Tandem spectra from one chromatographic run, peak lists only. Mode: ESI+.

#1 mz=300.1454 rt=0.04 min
# Peak m/z	rel_int
90.1044	78
123.0293	97
127.0177	78
178.2227	265
181.1623	170
187.9203	107
220.7743	111
223.2403	201
226.0807	97
241.0931	137
254.2828	85
256.1794	143
264.9776	177
268.1816	125
273.2997	80
282.3190	1000
283.2743	839
285.2046	175

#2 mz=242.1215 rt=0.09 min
# Peak m/z	rel_int
86.1171	39
106.0362	44
111.0885	373
143.0279	51
153.0919	154
154.1972	201
156.9691	127
158.1142	81
164.0866	192
170.0706	182
179.1643	42
181.8604	802
196.2423	83
210.2596	163
218.1603	63
223.1118	315
224.1143	1000
225.1882	187

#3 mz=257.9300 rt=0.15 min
# Peak m/z	rel_int
128.0611	61
142.1420	87
168.0062	35
174.0526	118
177.0571	66
184.0167	69
190.1577	35
193.9885	37
195.1021	302
197.1310	36
199.0840	114
215.1941	51
216.8584	71
221.1880	43
226.1206	71
229.1786	91
240.1702	1000
241.2109	290

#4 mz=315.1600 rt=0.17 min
# Peak m/z	rel_int
109.9221	48
187.0496	135
189.0382	224
195.0508	147
201.1098	54
226.1025	80
229.9727	77
240.1308	152
254.0605	198
254.8933	84
255.9054	173
256.9600	343
259.9757	116
269.1183	293
271.7110	72
279.0191	242
285.2365	68
297.1047	1000

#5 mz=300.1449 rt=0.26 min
# Peak m/z	rel_int
99.1202	179
152.8309	139
164.8577	66
194.9577	78
210.1594	144
212.1751	102
215.1255	65
219.1084	182
223.0813	102
228.9395	149
231.9318	138
241.1681	88
254.2075	77
255.1791	191
256.1077	158
258.1363	179
282.1832	586
283.2234	1000

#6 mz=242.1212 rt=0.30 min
# Peak m/z	rel_int
100.0733	166
113.0402	212
135.0157	80
157.0818	103
168.0132	92
182.1469	361
183.0256	227
184.1212	99
186.0283	83
193.9432	94
196.1222	148
197.1061	123
197.8910	158
199.1822	192
200.2358	198
214.0959	354
224.0758	1000
225.1938	635

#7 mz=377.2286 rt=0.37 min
# Peak m/z	rel_int
128.9530	354
141.9883	147
144.0634	254
212.9390	132
256.8914	287
260.2625	127
260.8618	456
274.8919	255
278.8506	980
292.8739	320
296.8627	1000
299.9756	159
313.3757	173
316.8263	169
328.0228	127
336.1946	176
340.8296	363
358.8419	158

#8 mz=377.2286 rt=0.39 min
# Peak m/z	rel_int
237.0984	83
274.7183	54
278.9997	308
292.9552	84
295.2562	55
305.0668	58
316.9909	796
319.0944	149
320.3568	57
335.1909	109
336.2343	59
339.1380	80
341.2600	164
350.1170	126
354.1513	58
354.7981	70
358.9735	1000
360.1494	174

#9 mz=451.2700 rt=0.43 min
# Peak m/z	rel_int
314.8804	193
322.9330	172
325.2991	153
334.1930	185
335.6703	239
338.3163	179
366.0213	506
368.9323	176
379.1555	234
390.7995	168
392.0577	465
393.0869	514
395.0105	202
404.7701	197
415.3192	170
433.0159	1000
433.7873	503
442.8179	168

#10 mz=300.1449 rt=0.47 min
# Peak m/z	rel_int
112.0979	146
149.0640	66
151.1800	68
165.0343	72
185.1723	97
200.0963	87
212.2221	63
213.9705	93
237.2541	102
238.9983	130
240.2170	216
241.0321	88
251.3023	63
255.0449	110
265.1570	125
268.1857	198
282.1835	1000
283.1653	1000

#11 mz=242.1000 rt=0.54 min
# Peak m/z	rel_int
81.0080	149
100.0367	44
130.9775	98
137.0592	202
143.9816	116
155.1164	52
158.1663	112
169.1842	51
171.2191	202
180.2124	39
181.9621	27
183.8430	214
195.9478	316
200.0470	26
206.1788	133
214.2547	49
224.1647	1000
225.2214	398

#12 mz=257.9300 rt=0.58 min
# Peak m/z	rel_int
85.0540	39
109.0545	68
125.0352	63
135.1146	30
139.9882	75
172.8370	39
178.0575	33
184.2058	83
198.1771	132
202.2242	57
216.0578	45
216.8723	109
222.2158	37
223.0817	140
229.1855	195
239.1544	367
240.1572	1000
241.2526	827

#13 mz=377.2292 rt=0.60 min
# Peak m/z	rel_int
108.9861	87
116.9635	88
128.9537	214
144.0623	197
161.1498	103
192.0471	114
226.2740	83
236.7812	92
256.8904	320
260.8622	614
274.8909	177
278.8510	961
292.8743	284
296.8640	1000
316.8185	193
340.8286	305

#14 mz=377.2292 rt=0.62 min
# Peak m/z	rel_int
235.2519	65
242.1766	96
259.0881	103
267.2181	59
278.9532	157
280.9874	60
288.0422	57
290.0591	59
292.0811	94
299.1764	117
315.0590	54
316.8014	507
319.2014	248
320.0713	86
334.9203	68
336.1165	234
358.9363	1000
360.0643	184

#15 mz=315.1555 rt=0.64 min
# Peak m/z	rel_int
97.0851	126
115.0526	158
163.1954	93
165.9552	118
175.0845	208
177.0190	83
183.1254	210
241.1392	401
254.1290	116
255.1132	466
257.0759	382
267.7039	376
269.1534	308
273.0767	1000
274.0965	89
274.8451	71
279.1372	236
297.2506	599

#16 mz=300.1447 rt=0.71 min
# Peak m/z	rel_int
88.0430	126
113.0408	104
127.0976	118
152.0908	88
164.8857	106
172.1870	61
182.9420	55
202.1386	47
215.1133	154
240.0393	321
240.9995	157
242.0861	58
251.2751	81
254.2479	176
256.7980	61
259.1983	84
268.2191	168
283.2849	1000

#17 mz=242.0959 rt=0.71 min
# Peak m/z	rel_int
106.0649	16
171.1132	6
201.0693	14
214.0888	6
242.0963	1000

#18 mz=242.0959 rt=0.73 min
# Peak m/z	rel_int
80.9549	118
110.9652	205
112.0979	96
126.1341	182
168.1884	80
170.0703	117
180.2035	80
182.1860	360
183.1019	221
184.1567	312
185.0450	220
196.0270	157
200.1216	280
201.1654	308
206.2166	184
214.2072	559
224.1347	1000
225.0644	637

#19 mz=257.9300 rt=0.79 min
# Peak m/z	rel_int
74.0185	44
156.1353	158
163.0950	47
168.9477	83
170.1466	177
171.0358	143
182.0226	74
183.0339	272
198.1885	341
199.1990	116
200.1649	56
217.1152	193
223.1265	173
226.1133	187
229.1601	67
239.2491	293
240.2307	671
241.0904	1000

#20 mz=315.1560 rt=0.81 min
# Peak m/z	rel_int
154.2013	68
165.0697	101
176.9970	73
187.1506	287
212.0372	68
229.0822	76
230.2867	232
241.0915	58
254.2867	195
255.2699	275
256.1029	94
257.1350	271
271.2036	225
273.0554	276
279.0039	62
295.2624	75
297.1577	1000
298.1967	76

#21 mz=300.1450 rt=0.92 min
# Peak m/z	rel_int
122.9045	66
180.8249	68
189.9112	76
197.2393	62
212.0775	81
213.0977	58
214.0678	49
225.2351	49
240.2384	245
241.1442	59
246.1647	83
258.1341	136
259.0557	215
263.9845	103
268.2712	268
269.2986	81
282.1405	664
283.2440	1000

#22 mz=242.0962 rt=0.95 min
# Peak m/z	rel_int
106.0649	18
186.0580	6
201.0691	15
214.0900	5
242.0961	1000

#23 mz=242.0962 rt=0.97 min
# Peak m/z	rel_int
81.0763	34
111.1442	84
123.0843	173
137.0687	48
153.9749	173
155.9634	172
157.0747	114
174.0372	47
181.8422	286
182.9248	47
184.1973	40
197.1895	42
197.7903	117
200.2415	67
201.0314	51
207.1967	132
224.2135	1000
225.1772	116

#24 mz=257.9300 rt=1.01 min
# Peak m/z	rel_int
86.1172	126
116.1588	149
128.1556	63
131.1503	88
141.8137	66
156.1919	112
162.1964	71
164.0244	209
170.1445	159
196.2157	89
197.0113	98
198.9318	86
213.8985	105
215.2218	164
230.0351	95
239.2304	208
240.1586	1000
241.1027	225

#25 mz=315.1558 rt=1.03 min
# Peak m/z	rel_int
108.9971	179
170.2094	328
183.1398	491
187.1219	623
195.0148	214
199.1970	137
201.0022	199
243.2889	184
254.0345	256
255.1502	304
256.0716	201
257.0180	1000
258.2846	180
269.1645	489
271.0540	175
273.1553	142
297.2010	702
298.1209	222

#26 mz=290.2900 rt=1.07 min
# Peak m/z	rel_int
165.1177	27
167.0466	80
169.0260	32
201.0256	29
204.9070	31
211.1216	59
226.1118	52
227.1073	289
228.1874	49
230.0323	74
230.9889	34
232.0176	25
233.9231	70
248.2102	68
255.2098	41
262.2574	24
273.1873	1000
274.0365	22

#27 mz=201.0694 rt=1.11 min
# Peak m/z	rel_int
85.1129	72
88.0887	1000
101.0053	123
113.1112	107
114.0872	180
127.0188	61
141.9221	106
143.0450	55
157.9482	96
159.9782	485
165.1189	161
184.1774	101

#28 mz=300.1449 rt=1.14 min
# Peak m/z	rel_int
114.0754	41
167.1801	52
170.2017	46
181.9185	91
212.2020	86
213.0455	57
215.1319	57
227.0678	44
237.0941	69
240.0825	127
241.1682	98
244.2413	111
247.1785	170
254.1013	62
255.9910	41
258.1006	59
282.0870	1000
283.0859	665

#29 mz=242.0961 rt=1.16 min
# Peak m/z	rel_int
106.0646	14
196.0792	6
201.0692	17
242.0961	1000

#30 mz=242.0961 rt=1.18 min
# Peak m/z	rel_int
98.8940	30
110.9664	90
124.1624	87
143.9035	43
147.0775	107
156.1417	144
166.9825	47
181.9823	289
183.1375	52
184.2104	392
200.8446	172
205.2454	102
206.0488	99
208.2507	101
214.2329	362
223.1282	45
224.1558	1000
225.1376	469

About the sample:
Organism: Homo sapiens
Acquired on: LTQ Velos ETD
Material: blood plasma
Clinical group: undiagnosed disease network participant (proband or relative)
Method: LC-MS/MS lipidomics positive mode
Study: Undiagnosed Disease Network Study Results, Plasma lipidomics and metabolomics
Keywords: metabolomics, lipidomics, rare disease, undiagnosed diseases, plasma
